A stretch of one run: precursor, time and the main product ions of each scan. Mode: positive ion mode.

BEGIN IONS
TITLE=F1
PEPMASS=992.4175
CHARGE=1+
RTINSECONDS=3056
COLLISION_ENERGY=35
974.3748 100
975.4370 17
957.4028 7
788.2991 7
771.1024 5
687.3276 5
946.4619 5
964.4546 4
929.3931 4
947.5157 3
902.3160 3
END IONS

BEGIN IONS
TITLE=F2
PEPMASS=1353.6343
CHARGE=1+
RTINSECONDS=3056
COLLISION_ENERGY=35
1273.2549 100
1258.9225 82
1186.4036 51
1207.8081 44
1335.6235 43
775.7081 39
755.5067 38
926.8695 36
739.8883 35
1040.6766 34
1084.6150 34
1003.4977 32
978.6497 32
1194.7515 31
892.6189 28
1305.3862 27
1172.4130 26
1002.3949 25
974.6649 25
1252.9521 25
1323.8436 25
586.3197 25
END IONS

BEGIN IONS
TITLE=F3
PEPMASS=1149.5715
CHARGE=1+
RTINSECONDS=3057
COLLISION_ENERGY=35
1094.5377 100
795.4853 98
875.7107 97
937.3158 94
929.2056 80
809.4332 76
1047.7419 75
521.0013 68
1030.3230 64
671.8168 56
657.5499 53
871.8125 52
920.8790 51
1119.2349 49
662.7598 47
612.1504 47
904.6373 46
846.6782 43
943.4020 39
930.7131 35
962.7501 32
1061.6187 32
END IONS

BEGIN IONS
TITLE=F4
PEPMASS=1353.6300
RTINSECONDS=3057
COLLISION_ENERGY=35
1277.9313 100
1287.3044 88
959.5291 87
1168.3068 86
1208.2400 85
1196.3829 81
1127.9918 81
1187.0071 77
1019.3629 76
1334.2937 71
1162.9438 67
795.8126 66
1285.4108 65
1336.9661 63
1335.3657 57
1074.6270 57
680.6191 55
1085.6067 54
1239.4258 51
1009.3290 50
775.2682 46
836.3802 45
END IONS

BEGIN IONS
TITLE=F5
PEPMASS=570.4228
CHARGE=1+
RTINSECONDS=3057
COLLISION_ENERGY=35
439.1806 100
326.1530 36
552.2594 27
411.2026 24
227.0618 9
344.2740 5
281.1935 4
213.0807 4
340.1933 3
END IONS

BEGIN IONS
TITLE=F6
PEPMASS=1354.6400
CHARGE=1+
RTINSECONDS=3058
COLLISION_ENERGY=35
908.9141 100
1002.0251 51
1122.2034 42
1303.9010 40
1310.3965 39
1205.8715 38
1297.5146 35
1241.8195 34
1236.6923 30
1336.8271 29
1255.6997 27
696.5339 27
1234.8446 27
1243.3647 25
690.0358 24
1281.1813 23
1019.4756 22
1217.3738 22
1169.1288 22
658.5285 21
1267.6606 20
746.3643 20
END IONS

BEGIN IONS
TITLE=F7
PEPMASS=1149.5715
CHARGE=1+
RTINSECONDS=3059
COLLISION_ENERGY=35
1083.4250 100
749.0518 95
916.0703 92
876.2863 91
825.9370 80
1059.7400 61
1037.2765 52
994.7395 50
807.7429 50
879.2705 49
899.7639 48
1011.9020 48
1079.5839 48
854.3511 45
841.4901 45
835.4750 44
940.7252 43
608.2213 42
987.5186 41
1098.6902 39
845.5054 37
536.6487 34
END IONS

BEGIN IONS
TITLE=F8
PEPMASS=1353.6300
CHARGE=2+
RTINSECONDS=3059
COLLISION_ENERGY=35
1954.0486 100
1769.6002 49
1931.8602 47
1870.4056 28
1983.6321 21
1973.0890 21
1889.3250 18
1980.1907 18
1978.4645 18
1960.3639 14
1948.9926 14
1954.9786 13
1971.8206 12
1960.9840 11
1976.0956 10
1962.4027 10
1990.1887 9
1864.8129 8
1908.9470 8
1863.2762 7
1964.3162 7
1838.5433 6
END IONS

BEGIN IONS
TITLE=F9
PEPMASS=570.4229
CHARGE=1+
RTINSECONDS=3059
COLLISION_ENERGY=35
439.2095 100
326.2177 40
411.3705 26
552.3191 26
226.9815 9
344.1578 7
213.0663 4
410.7681 4
281.1825 4
END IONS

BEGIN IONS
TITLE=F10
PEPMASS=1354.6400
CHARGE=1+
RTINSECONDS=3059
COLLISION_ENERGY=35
1336.6328 100
1293.6451 95
1235.9530 77
1216.0957 74
1202.8611 64
1319.1475 60
1298.3910 58
1076.3629 57
861.4160 56
1156.4594 51
1132.3363 49
879.6555 48
1191.4235 44
1226.7880 41
1223.3335 38
981.6272 38
787.5237 38
676.5052 37
1049.4358 35
901.7942 35
973.6533 34
889.0841 34
END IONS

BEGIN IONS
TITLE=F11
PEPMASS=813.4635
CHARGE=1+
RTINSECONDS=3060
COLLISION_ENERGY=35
615.3345 100
457.3255 58
439.3077 48
795.4217 42
630.4245 25
579.4615 21
695.5162 21
421.3829 20
567.5446 18
796.3895 18
681.5671 16
767.4587 16
664.1214 16
794.5840 15
575.3812 15
682.5497 14
530.3276 14
790.4954 12
748.1006 12
451.4114 12
647.3137 12
721.8396 11
END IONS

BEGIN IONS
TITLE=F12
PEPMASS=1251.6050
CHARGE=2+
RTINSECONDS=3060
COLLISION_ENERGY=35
1962.3035 100
1922.0984 94
1920.7518 24
1914.6976 20
1984.7957 17
1971.5836 16
1896.8654 13
1980.2594 7
1952.7706 6
1915.2981 4
1976.9847 4
1982.3279 4
1784.4781 4
1973.1428 3
END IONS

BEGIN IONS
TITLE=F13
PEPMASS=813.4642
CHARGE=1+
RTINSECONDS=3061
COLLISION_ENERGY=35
756.1313 100
783.9075 92
795.5128 56
569.5446 51
679.2361 51
714.4500 47
698.4395 46
489.8090 40
640.5473 40
431.1066 36
608.4061 31
653.6553 29
466.4109 29
542.0945 25
553.3061 25
681.5228 23
771.8225 18
589.4346 16
759.5646 15
573.5374 13
697.5723 13
292.0063 13
END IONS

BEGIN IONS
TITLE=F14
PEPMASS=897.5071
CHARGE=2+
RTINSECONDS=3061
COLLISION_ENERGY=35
775.5556 100
832.1174 71
718.8730 27
726.1461 10
1450.7266 9
727.9355 9
662.3375 7
1549.8774 6
761.6113 6
818.1435 6
719.5426 6
1451.8107 6
766.6131 5
669.5629 4
1337.7328 4
782.5292 3
1454.8307 3
END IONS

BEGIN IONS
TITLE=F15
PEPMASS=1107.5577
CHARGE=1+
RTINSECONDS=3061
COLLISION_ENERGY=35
1003.8307 100
610.4450 78
1062.7693 53
721.5310 48
645.2406 47
1089.7023 47
916.0922 40
893.6489 40
661.3096 37
958.7333 37
892.6124 34
918.4683 33
1040.2114 31
761.3630 29
636.6666 28
675.1123 27
834.1986 27
878.6892 27
602.6755 26
572.3635 22
957.4615 20
864.0179 20
END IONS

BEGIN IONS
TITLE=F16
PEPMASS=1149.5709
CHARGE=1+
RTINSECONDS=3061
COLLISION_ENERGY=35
1038.7378 100
1106.0691 91
1064.4653 83
1136.7659 66
727.1663 64
1091.4238 60
1026.3447 52
738.5325 51
769.9664 48
922.6149 48
1017.4572 47
1085.3765 46
1118.5643 45
1065.6375 43
735.7285 43
1127.2329 38
986.6738 38
921.4027 38
564.2424 37
482.5120 32
1075.6624 31
924.9048 30
END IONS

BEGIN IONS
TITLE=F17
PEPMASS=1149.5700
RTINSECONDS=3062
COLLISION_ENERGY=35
964.6547 100
965.3630 91
1092.8704 68
1108.3340 63
558.3347 49
687.1205 49
512.6265 45
488.3380 42
1094.1505 39
1030.2455 39
852.5170 36
1002.4740 35
768.5659 24
1017.8835 23
599.2758 21
1061.4683 17
END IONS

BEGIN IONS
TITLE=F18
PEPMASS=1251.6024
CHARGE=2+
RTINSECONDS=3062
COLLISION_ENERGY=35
1990.5643 100
1997.6121 82
1987.6760 22
1943.9852 17
1981.9615 12
1897.9159 12
1944.9392 10
1994.4866 10
1970.3258 9
1953.6464 8
1890.8365 7
1967.8953 7
1979.1508 6
1801.6932 6
1924.3068 6
1809.4026 6
1828.2582 6
1988.4911 5
1940.9139 5
1998.6921 4
1907.2380 4
1977.3236 3
END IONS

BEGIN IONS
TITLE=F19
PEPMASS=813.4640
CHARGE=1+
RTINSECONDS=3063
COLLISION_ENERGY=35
615.4448 100
795.6680 59
763.8577 42
421.4025 42
674.6721 41
769.4854 41
681.3480 34
696.3171 31
507.5413 30
682.3853 29
780.4538 29
691.3723 28
798.5848 25
666.4389 25
690.3582 24
541.4770 22
551.4727 22
423.4142 22
381.3024 21
726.3257 20
650.5643 19
437.7949 19
END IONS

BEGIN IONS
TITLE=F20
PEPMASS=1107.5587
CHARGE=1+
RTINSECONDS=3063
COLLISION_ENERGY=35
1022.7666 100
1089.9172 35
1048.4092 22
481.3079 22
962.0649 20
860.4244 20
1079.3094 19
995.0637 18
447.0137 17
1088.9425 16
891.9131 15
912.2700 14
634.4186 13
721.4746 12
657.2296 11
844.2766 10
665.8683 10
975.3400 10
762.3718 7
799.4645 7
974.3491 6
732.8389 6
END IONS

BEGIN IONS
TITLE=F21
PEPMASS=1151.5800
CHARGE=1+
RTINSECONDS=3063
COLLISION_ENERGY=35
615.4982 100
616.4469 89
457.3188 85
1133.5502 84
634.2583 80
598.5107 76
1132.6708 71
1093.0421 66
996.3896 61
992.8513 58
439.3901 57
968.4624 56
458.3137 49
1010.6702 47
1003.7542 44
597.4261 44
1015.7418 43
421.3702 42
1100.9016 42
855.2761 40
970.4867 38
1037.5616 34
END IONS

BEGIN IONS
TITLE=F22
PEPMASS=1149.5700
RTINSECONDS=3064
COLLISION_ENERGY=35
1090.2469 100
1102.1989 97
1042.8901 97
995.3507 77
1018.6624 75
457.2171 70
638.4808 70
973.4072 61
970.6462 58
940.8663 54
1086.4216 51
497.3956 44
802.5132 39
698.4609 36
1092.1486 35
1036.5107 32
629.5267 29
922.5103 27
849.4277 25
397.1870 23
401.0505 23
503.5164 17
END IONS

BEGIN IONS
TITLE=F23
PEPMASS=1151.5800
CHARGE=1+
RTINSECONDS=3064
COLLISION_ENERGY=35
1139.9171 100
1049.0125 82
853.4885 67
1012.8561 64
902.6327 54
1039.8295 49
1087.7833 48
920.6240 46
1009.0181 44
1070.7706 43
758.5253 42
1123.9246 39
1046.7098 38
891.8485 36
613.2861 36
1097.0863 36
778.0600 35
1133.2585 34
1093.7258 33
973.7423 32
742.5044 31
690.3363 30
END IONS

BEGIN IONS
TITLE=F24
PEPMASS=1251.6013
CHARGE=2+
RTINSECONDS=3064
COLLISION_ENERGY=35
1998.5100 100
1988.6808 71
1990.6183 69
1955.1149 67
1953.9021 64
1991.9247 59
1918.9235 58
1980.8517 58
1917.8888 56
1999.3248 48
1934.9934 39
1972.4020 36
1963.9906 32
1979.8040 29
1924.5696 29
1960.5140 21
1824.6619 19
1957.2883 18
1973.5616 18
1970.1169 15
1975.8927 11
1785.5507 10
END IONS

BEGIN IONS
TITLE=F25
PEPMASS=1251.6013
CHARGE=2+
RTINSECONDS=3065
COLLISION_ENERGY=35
1956.9022 100
1976.4503 52
1954.6949 47
1980.4015 43
1997.7784 38
1958.4452 28
1946.0104 24
1931.7883 22
1972.6633 21
1939.3658 21
1974.8475 18
1755.2343 18
1995.9285 17
1990.8358 15
1901.2483 14
1950.0344 12
1992.1003 9
1919.1765 8
1890.6132 8
1947.2039 7
1942.7991 7
1998.6111 7
END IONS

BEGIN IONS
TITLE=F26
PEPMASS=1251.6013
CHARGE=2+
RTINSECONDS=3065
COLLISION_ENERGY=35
1996.6809 100
1945.6722 43
1975.1241 12
1967.8053 9
1989.4777 9
1920.0876 6
1964.1075 6
1966.3220 5
1909.7982 5
1999.3602 5
1866.8563 5
1928.5261 5
1940.0214 5
1943.7830 4
1840.5028 4
1904.8436 4
1973.3478 4
1951.2307 3
END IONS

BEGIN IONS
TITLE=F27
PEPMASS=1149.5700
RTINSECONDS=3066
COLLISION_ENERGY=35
864.6268 100
707.3301 78
1009.5360 71
784.4677 56
833.6250 56
586.4127 54
570.5444 51
939.3156 43
658.0645 41
804.3522 39
823.6255 36
1104.5537 36
501.3874 36
946.7651 34
976.5647 31
808.7565 31
568.5293 31
1041.4430 28
1033.4597 28
1075.1970 25
741.5436 23
950.0038 22
END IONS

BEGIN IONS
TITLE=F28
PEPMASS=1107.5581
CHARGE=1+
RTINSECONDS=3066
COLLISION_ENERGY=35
1046.7124 100
496.3228 59
1089.8729 56
632.9795 53
1063.6665 48
1081.2527 48
690.3131 39
745.4965 33
871.3079 32
767.8346 26
992.9913 26
807.5887 26
797.2477 25
833.5500 25
774.2662 18
945.8848 18
596.1549 18
476.0175 14
684.5763 11
END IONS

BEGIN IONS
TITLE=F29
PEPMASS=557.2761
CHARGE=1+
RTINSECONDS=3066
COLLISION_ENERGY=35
263.1443 100
END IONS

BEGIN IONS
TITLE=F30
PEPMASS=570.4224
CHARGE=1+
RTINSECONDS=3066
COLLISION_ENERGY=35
439.2108 100
326.1006 32
552.3209 21
411.2274 21
440.3058 18
227.0329 7
553.4137 5
344.1837 5
327.1671 5
412.3856 5
213.1349 4
281.2211 3
END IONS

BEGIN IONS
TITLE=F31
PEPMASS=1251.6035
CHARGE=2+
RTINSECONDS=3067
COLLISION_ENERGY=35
1994.5624 100
1928.5436 95
1961.7533 54
1915.8114 31
1986.3109 30
1936.2115 26
1979.3674 26
1998.0627 26
1933.5338 25
1965.1365 24
1987.5330 24
1996.6863 21
1984.1000 20
1966.0299 19
1894.7938 14
1992.5427 11
1962.6628 11
1980.2626 10
1922.3586 10
1939.3420 9
1945.8080 9
1993.4257 8
END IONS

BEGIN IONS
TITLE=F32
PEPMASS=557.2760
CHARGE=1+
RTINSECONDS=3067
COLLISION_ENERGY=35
263.1151 100
END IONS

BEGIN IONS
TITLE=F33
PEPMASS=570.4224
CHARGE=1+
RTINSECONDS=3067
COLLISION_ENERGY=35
439.2079 100
326.1352 34
552.3456 22
411.2516 21
440.1896 19
227.0226 7
553.3866 7
412.2479 6
213.0247 5
344.1543 5
327.0792 5
281.1466 5
358.2219 5
END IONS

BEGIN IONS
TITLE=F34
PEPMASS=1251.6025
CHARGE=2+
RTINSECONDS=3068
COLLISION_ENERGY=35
1981.9670 100
1966.7816 85
1989.2917 83
1982.6252 74
1994.4690 49
1998.6019 39
1943.7560 38
1890.7013 38
1954.7142 31
1927.8021 29
1983.4885 25
1976.8708 23
1947.2654 23
1964.7709 22
1908.9003 21
1952.6116 19
1996.4855 18
1990.8650 18
1970.5502 17
1757.8342 15
1972.8763 14
1799.8914 13
END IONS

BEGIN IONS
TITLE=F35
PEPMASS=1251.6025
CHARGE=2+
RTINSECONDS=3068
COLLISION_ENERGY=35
1960.9532 100
1998.4158 92
1929.0764 69
1925.3751 46
1992.5616 45
1939.8414 42
1924.7579 41
1857.3729 37
1947.8419 31
1958.6644 25
1980.8661 24
1962.0524 24
1850.2078 21
1935.3461 16
1985.3678 15
1996.6827 10
1921.3861 9
1840.2838 8
1982.7833 8
1916.9598 7
1991.5074 6
1931.2874 6
END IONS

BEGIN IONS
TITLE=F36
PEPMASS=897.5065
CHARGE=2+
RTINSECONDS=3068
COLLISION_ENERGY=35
775.5767 100
832.1072 66
719.0065 36
726.0302 17
1450.7311 7
662.3632 4
761.4737 4
728.1120 4
1451.7559 4
784.4280 4
669.5402 4
817.8447 4
782.6581 4
1550.8381 4
1454.6693 3
END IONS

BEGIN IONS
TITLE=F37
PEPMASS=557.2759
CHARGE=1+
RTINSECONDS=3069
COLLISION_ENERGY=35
263.1298 100
END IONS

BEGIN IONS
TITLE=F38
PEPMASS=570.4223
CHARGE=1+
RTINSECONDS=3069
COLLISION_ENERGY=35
439.1836 100
326.1297 31
552.3356 24
411.2292 20
440.2115 16
227.0305 7
553.3869 6
358.1938 6
213.0458 4
327.2171 4
281.1583 4
412.3599 4
344.1968 3
END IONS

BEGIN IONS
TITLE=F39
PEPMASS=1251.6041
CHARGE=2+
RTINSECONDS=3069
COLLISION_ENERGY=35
1998.7057 100
1994.0074 58
1995.0507 47
1963.4777 38
1973.3898 32
1961.0389 30
1965.9535 24
1902.3981 19
1970.5751 17
1954.8837 15
1980.3080 15
1912.2429 15
1888.9832 15
1960.4374 13
1990.7374 10
1969.7108 8
1946.1150 8
1984.6024 8
1997.6692 8
1964.3473 8
1989.2858 7
1953.1604 7
END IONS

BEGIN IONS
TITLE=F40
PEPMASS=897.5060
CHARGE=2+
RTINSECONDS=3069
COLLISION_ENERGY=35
775.5427 100
832.0460 68
719.0817 32
726.0034 13
1450.6826 10
662.4669 9
1549.8013 6
1761.0106 6
818.1539 5
1751.4786 5
669.4405 4
1451.8096 4
766.6609 4
727.8614 3
761.7008 3
728.4731 3
1337.7174 3
END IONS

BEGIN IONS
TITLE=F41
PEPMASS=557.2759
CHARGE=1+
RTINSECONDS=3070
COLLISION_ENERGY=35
263.1264 100
264.1487 15
END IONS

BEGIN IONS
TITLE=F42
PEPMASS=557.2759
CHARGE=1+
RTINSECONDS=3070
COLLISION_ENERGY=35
263.1179 100
264.1440 13
END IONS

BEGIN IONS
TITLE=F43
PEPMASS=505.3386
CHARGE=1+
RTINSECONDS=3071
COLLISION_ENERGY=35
279.1478 100
340.0735 83
374.1021 45
227.0053 42
487.2168 32
295.2525 20
261.0267 19
245.2897 11
329.1699 10
459.2605 10
199.1677 7
233.0688 4
END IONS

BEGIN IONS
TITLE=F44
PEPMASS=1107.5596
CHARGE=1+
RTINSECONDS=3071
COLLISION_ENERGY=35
1090.5115 100
1080.5889 58
1092.7263 39
1089.5236 35
1079.9755 34
762.0562 32
782.6851 18
984.0994 17
944.8856 17
996.9912 15
614.3956 13
602.6269 12
1009.7660 9
572.1780 9
993.6473 8
755.9813 7
954.7009 7
END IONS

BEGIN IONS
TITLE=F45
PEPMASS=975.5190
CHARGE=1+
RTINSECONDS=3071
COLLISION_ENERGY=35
957.0249 100
859.7114 52
958.1935 51
904.2518 47
953.8601 47
915.9825 45
829.5539 42
816.6379 41
952.6258 39
821.0119 35
827.4534 33
899.3936 30
681.3433 30
851.9947 28
870.6043 27
644.3159 25
837.4189 25
906.2582 24
618.4129 24
788.3889 23
853.4317 22
961.4337 21
END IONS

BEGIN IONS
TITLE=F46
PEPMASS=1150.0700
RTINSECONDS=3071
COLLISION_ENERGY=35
615.2147 100
421.4019 71
457.3072 67
633.0552 40
1116.9561 31
941.5291 30
775.5823 28
439.5116 26
327.2932 22
1118.2195 21
588.9695 21
757.5092 20
571.2778 19
499.6772 16
879.4077 14
1113.1794 13
381.2750 13
753.1616 12
597.3527 12
1064.2672 12
743.5460 11
1092.6738 11
END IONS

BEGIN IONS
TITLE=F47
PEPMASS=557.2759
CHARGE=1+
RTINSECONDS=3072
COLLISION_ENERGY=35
263.1219 100
264.1140 12
END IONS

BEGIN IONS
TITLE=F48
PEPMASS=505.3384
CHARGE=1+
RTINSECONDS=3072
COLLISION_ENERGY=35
279.1507 100
340.0981 77
374.3022 44
227.0891 38
487.2540 23
261.1274 21
295.2156 21
245.2382 16
329.1745 13
459.4142 12
373.6742 12
199.2406 4
233.1328 4
392.4040 3
END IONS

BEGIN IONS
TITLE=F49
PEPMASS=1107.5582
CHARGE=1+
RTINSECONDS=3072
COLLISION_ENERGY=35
659.5070 100
977.8888 96
891.0106 88
864.4344 85
750.0227 72
810.2893 68
950.5717 61
975.4967 58
680.2675 58
1063.3729 54
1079.2461 52
1033.7659 51
845.7880 49
994.8455 49
575.3408 46
750.8507 45
1066.9117 41
1064.3147 39
976.7020 38
877.7437 36
793.6523 35
1018.7654 35
END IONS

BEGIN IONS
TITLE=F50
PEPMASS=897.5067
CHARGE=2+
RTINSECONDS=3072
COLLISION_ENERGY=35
775.9966 100
832.5373 76
775.3801 66
831.8901 41
719.4858 35
718.8343 25
726.1663 18
662.6240 14
727.9773 12
1450.8734 8
1451.8326 8
818.2072 7
1550.8225 6
669.6757 6
761.9601 5
1549.8457 4
606.0485 4
823.4028 4
767.1653 4
782.9417 3
1454.6586 3
1455.7570 3
END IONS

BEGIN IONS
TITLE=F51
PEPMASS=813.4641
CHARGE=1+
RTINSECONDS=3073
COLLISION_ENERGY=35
616.4474 100
439.3706 50
615.3901 48
458.3364 47
796.4345 45
704.6962 30
582.3663 28
268.2101 22
457.4948 22
695.6842 22
665.3914 22
504.5942 21
612.2587 20
633.6849 20
585.6835 20
598.6701 19
614.7051 19
732.6544 19
657.5718 18
609.3149 17
664.6719 17
683.2360 17
END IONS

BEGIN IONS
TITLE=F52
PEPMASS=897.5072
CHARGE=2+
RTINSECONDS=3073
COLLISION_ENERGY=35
775.3384 100
831.9483 60
718.8707 44
725.8824 13
662.2923 11
1450.7870 9
817.8939 6
727.8946 6
669.3644 5
766.4743 5
1550.0620 5
775.9662 4
1549.4519 3
1454.7303 3
END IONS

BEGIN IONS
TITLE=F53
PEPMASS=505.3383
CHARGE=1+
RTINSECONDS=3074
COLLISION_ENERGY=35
279.2004 100
340.1524 66
374.0909 59
226.9938 39
487.2152 28
261.1602 22
329.0748 15
295.1685 15
245.2644 14
459.2993 8
199.1425 6
END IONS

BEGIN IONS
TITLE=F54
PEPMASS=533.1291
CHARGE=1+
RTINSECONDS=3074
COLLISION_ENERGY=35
271.0613 100
END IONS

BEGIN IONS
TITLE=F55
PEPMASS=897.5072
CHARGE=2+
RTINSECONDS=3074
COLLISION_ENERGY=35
775.6909 100
832.2015 60
719.1136 35
776.4514 13
726.0869 10
832.9937 8
662.5181 8
1450.8248 7
728.5616 5
1451.8253 5
727.8446 5
669.6696 4
1550.8978 4
766.6646 4
719.9982 4
818.3427 3
784.6823 3
END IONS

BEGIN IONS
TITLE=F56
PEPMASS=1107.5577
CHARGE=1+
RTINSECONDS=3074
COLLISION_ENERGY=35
994.9924 100
1080.5905 73
1003.0099 70
976.5328 58
960.3422 52
1090.8224 48
681.5992 41
716.1924 41
1076.5801 40
1020.3776 37
720.7102 36
746.7574 35
1042.9834 34
625.2634 34
567.4489 33
671.5067 31
843.5934 30
878.3918 28
579.6348 28
800.4907 27
990.6465 27
600.0677 25
END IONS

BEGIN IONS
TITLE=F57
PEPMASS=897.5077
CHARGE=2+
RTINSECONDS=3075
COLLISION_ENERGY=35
775.3664 100
831.8951 63
718.8654 45
662.2737 14
1450.8450 13
1549.9760 12
725.9328 10
727.9174 9
817.9053 5
766.3364 5
1454.7932 5
822.9182 4
761.2480 4
669.2834 3
1337.7684 3
605.7742 3
782.2911 3
END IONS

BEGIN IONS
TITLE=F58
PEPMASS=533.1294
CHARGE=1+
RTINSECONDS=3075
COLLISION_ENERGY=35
271.0536 100
515.3059 3
END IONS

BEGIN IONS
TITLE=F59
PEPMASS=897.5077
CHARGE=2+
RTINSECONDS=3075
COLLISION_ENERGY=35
775.4230 100
776.0291 98
832.5604 76
719.1501 62
831.9032 62
726.1624 19
662.7273 16
728.1609 14
1451.6852 11
1450.6960 10
719.9957 9
1550.9187 8
669.5816 7
818.7043 7
784.8728 5
761.4374 5
1337.6533 4
606.2324 4
762.0496 4
782.7170 4
766.7487 4
1549.7682 4
END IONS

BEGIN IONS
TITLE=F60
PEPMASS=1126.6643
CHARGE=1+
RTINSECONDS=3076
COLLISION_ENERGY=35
880.4587 100
655.3932 55
781.4952 47
1108.5391 28
995.4655 23
863.5553 9
882.4808 8
653.3221 8
754.4291 7
749.3602 5
684.3202 5
524.3362 5
752.3319 5
852.6177 5
682.5875 4
912.1329 4
668.0239 4
585.4686 4
767.4745 4
650.3140 3
977.6600 3
571.3190 3
END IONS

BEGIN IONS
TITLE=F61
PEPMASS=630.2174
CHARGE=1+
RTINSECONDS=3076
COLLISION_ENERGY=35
255.0089 100
612.0956 11
584.3550 7
END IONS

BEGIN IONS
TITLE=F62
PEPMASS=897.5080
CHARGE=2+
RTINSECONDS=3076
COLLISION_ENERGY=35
775.3886 100
831.8779 57
718.8959 44
662.3052 13
726.0276 11
727.8240 11
1450.9323 8
1549.8241 6
817.9500 6
766.3314 5
669.3404 5
761.3917 5
784.3634 4
1337.8094 4
709.8253 4
1323.7155 3
END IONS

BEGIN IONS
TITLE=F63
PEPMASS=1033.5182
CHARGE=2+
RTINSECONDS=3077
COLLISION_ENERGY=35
1948.0175 100
1965.6804 56
1929.9636 41
1922.1257 40
1927.6785 26
1985.5193 26
1995.5338 23
1958.9852 22
1932.6510 22
1936.0505 16
1978.4059 15
1900.7474 14
1857.4293 13
1996.4950 13
1989.3002 12
1794.1799 11
1999.8572 8
1831.1731 8
1982.8749 7
1866.5826 7
1952.1169 7
1891.1508 7
END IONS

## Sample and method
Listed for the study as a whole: food metagenome, blank sample
Acquired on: LTQ-FT (Thermo Fisher Scientific)
Sample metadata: food: Natto; organism: food metagenome
Dataset: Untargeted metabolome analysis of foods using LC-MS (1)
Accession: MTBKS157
